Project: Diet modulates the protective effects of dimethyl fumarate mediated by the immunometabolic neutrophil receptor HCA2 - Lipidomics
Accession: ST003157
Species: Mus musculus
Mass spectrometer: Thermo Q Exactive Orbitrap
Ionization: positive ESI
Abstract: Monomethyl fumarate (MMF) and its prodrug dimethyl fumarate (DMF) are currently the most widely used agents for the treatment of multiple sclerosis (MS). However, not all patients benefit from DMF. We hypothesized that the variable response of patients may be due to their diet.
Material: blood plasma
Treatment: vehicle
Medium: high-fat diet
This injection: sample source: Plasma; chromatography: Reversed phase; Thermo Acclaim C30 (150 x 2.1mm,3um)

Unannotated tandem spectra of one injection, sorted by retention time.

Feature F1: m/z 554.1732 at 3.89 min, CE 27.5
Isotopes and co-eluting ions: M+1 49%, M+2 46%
top, above 50% of base peak:
91.9535 104.1074 184.0742
high, 15-50%:
75.0006 82.9902 201.0672 207.0613

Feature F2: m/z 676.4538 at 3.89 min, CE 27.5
top, above 50% of base peak:
184.0740 616.1789
mid, 4-15%:
91.9539 557.1638
low, below 4%:
86.0967 89.0601 133.0864 171.1181 309.2810 574.8126 582.6124 616.0754 616.2820 657.1998

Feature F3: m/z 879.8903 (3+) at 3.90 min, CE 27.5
top, above 50% of base peak:
309.2812 335.6715 455.0771 463.8247 600.4900 1563.2372 2239.7312

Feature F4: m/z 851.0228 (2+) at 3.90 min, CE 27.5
top, above 50% of base peak:
133.0861 311.2927 807.9128 996.0952 1042.1697 1444.8859
high, 15-50%:
142.3139 146.7567 150.7390 151.4581 162.7240 215.1748 323.6633 420.1204

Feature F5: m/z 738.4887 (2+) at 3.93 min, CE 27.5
top, above 50% of base peak:
133.0864 309.2793
high, 15-50%:
163.8015 164.2583 184.0735 303.7486 552.3879 808.1312 931.5340 1251.6404

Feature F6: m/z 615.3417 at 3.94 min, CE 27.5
top, above 50% of base peak:
91.9537 104.1074 488.2789
high, 15-50%:
62.9162 74.9622 123.0469 129.0282 138.0478 238.2552

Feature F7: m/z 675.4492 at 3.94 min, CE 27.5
top, above 50% of base peak:
89.0602 91.9517 133.0863 311.2941
high, 15-50%:
63.0902 158.9959 166.1251 184.0743 419.5096

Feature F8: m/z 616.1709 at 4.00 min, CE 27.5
top, above 50% of base peak:
616.1788
high, 15-50%:
557.1641
mid, 4-15%:
91.9499
low, below 4%:
64.0859 153.9520 266.7721 408.8663

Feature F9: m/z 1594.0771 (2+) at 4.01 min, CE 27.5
top, above 50% of base peak:
487.2809 546.3546
high, 15-50%:
488.2842 547.3578
mid, 4-15%:
538.3886 1069.7216 1070.7234

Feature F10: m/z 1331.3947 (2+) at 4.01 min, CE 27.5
top, above 50% of base peak:
487.2809 546.3547
high, 15-50%:
547.3577
mid, 4-15%:
488.2848 1069.7227
low, below 4%:
341.3054 538.3900 1070.7216

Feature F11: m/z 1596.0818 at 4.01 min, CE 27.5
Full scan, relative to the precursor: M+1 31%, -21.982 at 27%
top, above 50% of base peak:
487.2812 488.2848 546.3547 547.3579
high, 15-50%:
489.2872 548.3601
mid, 4-15%:
146.9818 490.2885 549.3643
low, below 4%:
208.2937 278.9117 320.8842 341.3065 538.3904 539.3972 548.4387 673.4127 1540.8359

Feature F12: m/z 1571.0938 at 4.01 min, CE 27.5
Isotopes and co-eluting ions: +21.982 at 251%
top, above 50% of base peak:
184.0739 524.3727
high, 15-50%:
506.3623 525.3762
mid, 4-15%:
185.0774 507.3649
low, below 4%:
258.1103 538.3847 1048.7335

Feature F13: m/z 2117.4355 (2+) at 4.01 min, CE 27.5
top, above 50% of base peak:
546.3549
high, 15-50%:
487.2809 547.3572 1069.7219
mid, 4-15%:
488.2829 538.3896 1070.7189
low, below 4%:
1594.0734

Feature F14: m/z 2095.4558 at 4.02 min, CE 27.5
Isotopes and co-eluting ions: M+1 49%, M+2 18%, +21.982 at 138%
top, above 50% of base peak:
184.0738 524.3727
high, 15-50%:
506.3615 525.3754
mid, 4-15%:
1047.7432
low, below 4%:
507.3667 538.3895 546.3542 1048.7368

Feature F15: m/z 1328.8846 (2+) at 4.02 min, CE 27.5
top, above 50% of base peak:
538.3889 543.3436 805.0281 805.5331 982.5930 1066.7097 1067.2141 1505.9481 1506.9506
high, 15-50%:
184.0742 198.0889 506.3690 524.3757 543.8471 831.2819 983.5879 2029.3307 2030.2860

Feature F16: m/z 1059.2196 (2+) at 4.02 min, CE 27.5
top, above 50% of base peak:
184.0736 506.3608 524.3742
high, 15-50%:
147.6902 150.6255 164.0746 238.6601 248.8400 294.1669 353.5501 407.5197 482.8799 737.3073 863.9034 966.5804 1274.4578 1673.1245 1720.0946

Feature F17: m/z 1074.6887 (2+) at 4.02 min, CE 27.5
top, above 50% of base peak:
184.0739 524.3729
high, 15-50%:
525.3762 550.3877 551.3915
mid, 4-15%:
185.0774 378.9894 506.3623 507.3655 532.3751 533.3804 701.2745 1100.6554 1101.6483
low, below 4%:
524.4529 578.2925

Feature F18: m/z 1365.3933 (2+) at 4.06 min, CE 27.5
top, above 50% of base peak:
487.2808 546.3556
mid, 4-15%:
488.2850 547.3616 1069.7059
low, below 4%:
268.9431 341.6853 489.7678 539.2326 627.4708

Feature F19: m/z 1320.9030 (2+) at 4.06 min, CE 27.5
top, above 50% of base peak:
487.2806 524.3744 546.3552
high, 15-50%:
184.0739 1036.3302
mid, 4-15%:
244.6463 286.6890 293.8221 340.9824 436.3402

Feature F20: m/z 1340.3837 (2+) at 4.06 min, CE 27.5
top, above 50% of base peak:
487.2794 546.3574 562.3281
high, 15-50%:
488.2821 503.2573 547.3608
mid, 4-15%:
184.0746 241.2728 318.3629 563.3260 585.6144 803.1350

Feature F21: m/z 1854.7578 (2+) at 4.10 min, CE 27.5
top, above 50% of base peak:
487.2804 546.3555
high, 15-50%:
1069.7272
mid, 4-15%:
291.6404 331.4192 488.2826 547.3615 710.8201 1020.3137 1083.1411 2781.5005

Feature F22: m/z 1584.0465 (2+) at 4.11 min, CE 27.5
top, above 50% of base peak:
487.2805 546.3552
high, 15-50%:
488.2834 547.3579
mid, 4-15%:
1049.6544 1069.7133 1070.7203 1253.6135 2566.8086
low, below 4%:
219.1465 297.8653 302.4463 343.4900 549.7611 609.4080 684.4869 1277.6644

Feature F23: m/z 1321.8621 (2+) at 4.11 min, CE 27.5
top, above 50% of base peak:
487.2811 546.3547
high, 15-50%:
547.3568
mid, 4-15%:
488.2814
low, below 4%:
341.3071 538.3867 647.9635 1049.6454 1050.6531 1069.7308 1070.7236 1843.9479 2546.2109

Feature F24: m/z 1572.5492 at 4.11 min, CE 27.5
top, above 50% of base peak:
184.0738 487.2808 524.3749 546.3557
high, 15-50%:
525.3777
mid, 4-15%:
137.5602 147.1409 153.0761 240.9034 264.1418 326.3910 506.3626 700.4233 1275.3562

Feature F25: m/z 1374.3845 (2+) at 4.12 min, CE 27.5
top, above 50% of base peak:
487.2804 546.3550
high, 15-50%:
547.3603
mid, 4-15%:
263.1529 336.2819 351.2590 481.5504 507.8039 1405.7791 1731.0048 2099.8252

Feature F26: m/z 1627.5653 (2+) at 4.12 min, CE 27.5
top, above 50% of base peak:
487.2807 546.3559
high, 15-50%:
547.3602 1069.7173
mid, 4-15%:
232.7050 296.0096 434.1072 770.8203 849.9586 1651.9109 2134.3193 2875.5178

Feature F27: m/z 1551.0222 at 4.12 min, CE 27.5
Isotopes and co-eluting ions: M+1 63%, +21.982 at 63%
top, above 50% of base peak:
487.2780 546.3545
mid, 4-15%:
107.9832 135.3670 170.0066 235.5424 488.2888 608.6080 669.1888 1170.2039 1253.2758

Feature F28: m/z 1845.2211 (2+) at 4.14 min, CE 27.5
top, above 50% of base peak:
487.2830 546.3538 1229.5012 1524.9417 1744.3054
high, 15-50%:
367.8740

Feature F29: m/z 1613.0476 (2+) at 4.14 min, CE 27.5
top, above 50% of base peak:
487.2838 546.3560
high, 15-50%:
297.7219 399.1007 480.5709 877.1268

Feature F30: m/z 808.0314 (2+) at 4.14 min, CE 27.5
top, above 50% of base peak:
133.0863 184.0750 229.1514 276.7687 353.8666 487.2784 582.4033
high, 15-50%:
139.7189

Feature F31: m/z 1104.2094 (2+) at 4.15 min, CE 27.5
top, above 50% of base peak:
487.2810 546.3553
high, 15-50%:
547.3575
mid, 4-15%:
488.2842 1069.7339 1078.0985 1206.7131
low, below 4%:
166.5059 167.1978 232.9314 233.1809

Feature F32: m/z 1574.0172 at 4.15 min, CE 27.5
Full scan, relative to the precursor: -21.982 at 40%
top, above 50% of base peak:
487.2802 546.3536
high, 15-50%:
427.1254 488.2826 547.3649 742.2260 803.4656 1412.2775
mid, 4-15%:
126.1668 128.4577 216.9708 255.7905 328.7357

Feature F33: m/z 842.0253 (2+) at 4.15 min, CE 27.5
top, above 50% of base peak:
133.0856 309.2779 359.8192 540.3456 778.9148 1082.9711
high, 15-50%:
128.4826 155.1339

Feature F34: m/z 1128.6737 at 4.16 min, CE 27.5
top, above 50% of base peak:
91.9489 104.1073
high, 15-50%:
91.9550 207.2274 487.2820 488.2849 546.3516 547.3600 1123.1071
mid, 4-15%:
81.0119 147.1860 297.8493 433.1179 960.6221 1005.0942

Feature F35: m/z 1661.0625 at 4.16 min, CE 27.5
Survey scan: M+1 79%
top, above 50% of base peak:
376.2195 487.2802 546.3554 914.6962 1008.5665
high, 15-50%:
234.3330 352.2850 410.5679 715.2817

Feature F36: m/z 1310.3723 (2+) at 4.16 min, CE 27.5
top, above 50% of base peak:
487.2793 546.3565 1328.7404 2449.3445
high, 15-50%:
226.9440 265.7372 289.2880 343.8710 374.5048 393.0684 449.1327 471.3817 529.8972 670.1918 679.9368 809.7890 1130.7460

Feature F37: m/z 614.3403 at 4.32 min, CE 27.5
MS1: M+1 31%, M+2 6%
top, above 50% of base peak:
104.1075 487.2820
high, 15-50%:
91.9500 546.3559
mid, 4-15%:
98.0100 145.9044 146.9820 147.8469 200.0365

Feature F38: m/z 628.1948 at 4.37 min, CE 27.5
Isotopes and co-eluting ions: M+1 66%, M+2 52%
top, above 50% of base peak:
104.1076 184.0741 501.2969
high, 15-50%:
72.0744 91.9480 91.9533 94.1120

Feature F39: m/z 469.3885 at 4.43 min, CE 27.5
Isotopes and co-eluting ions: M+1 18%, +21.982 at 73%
top, above 50% of base peak:
91.9509
high, 15-50%:
52.9295 56.9471 57.9524 67.8909 87.0321 99.8655 218.2044

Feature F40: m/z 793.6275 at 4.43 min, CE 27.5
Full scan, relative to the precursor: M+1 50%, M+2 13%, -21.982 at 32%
top, above 50% of base peak:
81.0189 89.0600 221.1764 250.1784 309.2810
high, 15-50%:
72.9573 91.9534 107.0464 133.0859 338.0096 537.2259 604.8795 736.6616

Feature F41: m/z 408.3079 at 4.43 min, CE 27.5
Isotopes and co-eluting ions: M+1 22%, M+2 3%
top, above 50% of base peak:
81.0187 91.9500 250.1783
high, 15-50%:
94.0267 224.2147 241.0804 388.7701
mid, 4-15%:
71.0480

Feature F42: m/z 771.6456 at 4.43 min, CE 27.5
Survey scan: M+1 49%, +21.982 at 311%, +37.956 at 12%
top, above 50% of base peak:
89.0600 91.9522
high, 15-50%:
79.9536 133.0866 694.3047

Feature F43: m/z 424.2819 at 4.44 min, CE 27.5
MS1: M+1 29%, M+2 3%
top, above 50% of base peak:
58.0656
high, 15-50%:
50.9596 69.0533 91.1255 91.9034 91.9495 91.9541 96.9933 214.8769

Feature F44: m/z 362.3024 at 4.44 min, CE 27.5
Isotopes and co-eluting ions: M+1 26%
top, above 50% of base peak:
362.3038
low, below 4%:
53.0285 81.0237 91.9491 91.9538 264.2696 276.7117

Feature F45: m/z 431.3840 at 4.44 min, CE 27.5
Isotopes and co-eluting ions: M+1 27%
top, above 50% of base peak:
56.0158 68.0076 81.1137 91.9540 102.0471 120.8719 131.1710 380.3468 380.9934

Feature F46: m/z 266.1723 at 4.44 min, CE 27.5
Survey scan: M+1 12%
top, above 50% of base peak:
266.1735
mid, 4-15%:
91.9524 220.1677
low, below 4%:
70.8903

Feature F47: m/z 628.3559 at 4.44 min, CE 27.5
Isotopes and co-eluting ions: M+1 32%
top, above 50% of base peak:
104.1073 501.2967
high, 15-50%:
91.9528 184.0742 331.2346 575.6487
mid, 4-15%:
99.8819 105.9806

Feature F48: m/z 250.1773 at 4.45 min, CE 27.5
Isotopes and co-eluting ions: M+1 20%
top, above 50% of base peak:
250.1784
low, below 4%:
76.8844 91.9509 110.0475 141.9819 146.9768 163.0868

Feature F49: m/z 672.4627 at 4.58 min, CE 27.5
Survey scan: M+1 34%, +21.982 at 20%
top, above 50% of base peak:
219.1757 313.2743
high, 15-50%:
62.0605 66.9620 79.0245 91.9537 126.9508 166.1924 220.8334

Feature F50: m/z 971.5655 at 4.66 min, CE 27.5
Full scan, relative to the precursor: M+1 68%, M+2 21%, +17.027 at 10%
top, above 50% of base peak:
89.0602 91.9505 971.5645
high, 15-50%:
309.2807 874.9211

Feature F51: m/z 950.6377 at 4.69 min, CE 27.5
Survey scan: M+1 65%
top, above 50% of base peak:
259.1700
mid, 4-15%:
89.0599 91.9514 133.0864 203.1068 309.2804
low, below 4%:
87.0442 221.1174 267.1232 415.1804 527.3049 775.4627 779.2493 854.9349

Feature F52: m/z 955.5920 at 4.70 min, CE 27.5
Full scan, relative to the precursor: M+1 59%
top, above 50% of base peak:
955.5949
mid, 4-15%:
87.0443 89.0601 91.9502 112.0463 133.0863 239.2143 258.9714 309.2812 416.8970 500.6029 596.6188 655.4637

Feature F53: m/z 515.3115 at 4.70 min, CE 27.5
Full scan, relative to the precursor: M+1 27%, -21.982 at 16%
top, above 50% of base peak:
91.9520 146.9825 369.3371 515.3140
mid, 4-15%:
74.0223 249.2823

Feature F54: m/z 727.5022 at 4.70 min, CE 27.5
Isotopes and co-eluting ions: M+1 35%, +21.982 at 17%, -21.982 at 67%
top, above 50% of base peak:
466.2939
high, 15-50%:
448.2834 509.3403
mid, 4-15%:
91.9499 91.9548 133.0866 346.3324 466.2304 691.8707
low, below 4%:
54.0766 97.0100

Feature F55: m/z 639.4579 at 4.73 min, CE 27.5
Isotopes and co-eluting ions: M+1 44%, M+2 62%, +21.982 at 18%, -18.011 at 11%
top, above 50% of base peak:
621.4469 639.4587
high, 15-50%:
91.9513
mid, 4-15%:
55.8924 220.1725

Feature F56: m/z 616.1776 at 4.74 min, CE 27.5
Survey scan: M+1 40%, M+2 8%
top, above 50% of base peak:
616.1802
high, 15-50%:
91.9504 557.1649
mid, 4-15%:
91.9559 104.1074 248.0136 270.8011 288.0331 289.2849 337.2354

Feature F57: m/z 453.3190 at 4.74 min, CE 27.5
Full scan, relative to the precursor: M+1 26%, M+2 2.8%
top, above 50% of base peak:
453.3204
mid, 4-15%:
91.9489 91.9539
low, below 4%:
52.9561 62.9823 67.9170 74.9844 95.0860 136.9688 204.7614 273.8754

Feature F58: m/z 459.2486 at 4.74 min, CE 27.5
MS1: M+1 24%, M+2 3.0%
top, above 50% of base peak:
91.9487 91.9546 146.9825 459.2482
high, 15-50%:
51.9274 150.1833 165.1159 216.9686 279.0713 362.3190 370.2096

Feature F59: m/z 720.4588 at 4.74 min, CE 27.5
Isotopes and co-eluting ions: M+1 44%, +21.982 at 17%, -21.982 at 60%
top, above 50% of base peak:
459.2492
high, 15-50%:
184.0750 441.2376
mid, 4-15%:
50.9635 51.0275 89.0600 91.9511 339.2899 409.4190 502.2912 522.4034 538.3784

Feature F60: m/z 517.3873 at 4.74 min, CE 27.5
top, above 50% of base peak:
517.3917
high, 15-50%:
91.9519 251.0480
mid, 4-15%:
111.9284 407.8484 459.2586

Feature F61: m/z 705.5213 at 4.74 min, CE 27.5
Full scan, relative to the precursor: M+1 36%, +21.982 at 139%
top, above 50% of base peak:
91.9513 184.0743 346.3341
high, 15-50%:
55.9653 160.9577 162.0861 219.1762 292.3627

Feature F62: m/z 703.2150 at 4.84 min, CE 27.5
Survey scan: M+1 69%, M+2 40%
top, above 50% of base peak:
91.9520
high, 15-50%:
113.0275 283.8789 352.3350 355.0670 538.6934 629.1118 629.2319

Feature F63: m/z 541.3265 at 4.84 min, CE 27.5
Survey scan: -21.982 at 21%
top, above 50% of base peak:
83.9224 91.9525 101.9865

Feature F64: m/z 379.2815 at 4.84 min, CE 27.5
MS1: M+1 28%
top, above 50% of base peak:
379.2842
high, 15-50%:
61.0577 91.9072 91.9517 108.0982 126.0480 138.1102 331.3054

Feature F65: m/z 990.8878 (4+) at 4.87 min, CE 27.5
top, above 50% of base peak:
309.2812
high, 15-50%:
305.0912 707.3508 836.5374 894.4380 974.6139 1144.1002 1590.6798 2018.7870

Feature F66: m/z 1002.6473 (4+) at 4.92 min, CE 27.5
top, above 50% of base peak:
309.2799
high, 15-50%:
307.2646 310.2838 732.6457 1565.5037 1704.3695 2672.8975
mid, 4-15%:
352.8647

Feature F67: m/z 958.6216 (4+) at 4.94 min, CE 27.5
top, above 50% of base peak:
309.2796
high, 15-50%:
307.2633 310.2825 3227.2700
mid, 4-15%:
290.2266 346.6398 500.9940 1072.6746 2100.2195 2115.5410

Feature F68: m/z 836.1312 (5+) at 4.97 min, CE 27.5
top, above 50% of base peak:
309.2802
high, 15-50%:
508.1736 949.9266 3609.2952 3975.6494
mid, 4-15%:
310.2824 351.0890 390.2558 624.7483

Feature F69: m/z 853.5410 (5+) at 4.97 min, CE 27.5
top, above 50% of base peak:
309.2787
high, 15-50%:
310.2825 682.0444 1115.2258 1373.6523 1852.3203 2160.3003 2347.1489 2633.8616 2897.8262 3542.6436
mid, 4-15%:
319.2401 398.5720 469.2716 475.7792 493.9131 506.9669

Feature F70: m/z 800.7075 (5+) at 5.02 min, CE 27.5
top, above 50% of base peak:
309.2795
high, 15-50%:
283.2626 310.2841 325.2647 417.3416 514.6059 778.0117 1436.1615

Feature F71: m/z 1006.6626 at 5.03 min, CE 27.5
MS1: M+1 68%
top, above 50% of base peak:
89.0603 91.9533 133.0865 321.1358 377.1978 415.1758 469.1866 487.1974 635.2518
high, 15-50%:
219.1751 309.2792 471.2404 508.2986 525.2529 527.3005 563.2278 581.3113 674.8754

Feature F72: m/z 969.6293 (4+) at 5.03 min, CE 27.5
top, above 50% of base peak:
309.2793
high, 15-50%:
307.2645 310.2834 2522.3938
mid, 4-15%:
308.5283 345.8376 497.9852 502.8874 611.5447 651.5285 684.1651 967.8416

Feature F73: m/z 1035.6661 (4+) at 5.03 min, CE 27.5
top, above 50% of base peak:
309.2807
high, 15-50%:
482.6867 612.2850 658.1290 1619.3245

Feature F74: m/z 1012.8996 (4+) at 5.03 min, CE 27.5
top, above 50% of base peak:
309.2802
high, 15-50%:
310.2823 508.2639
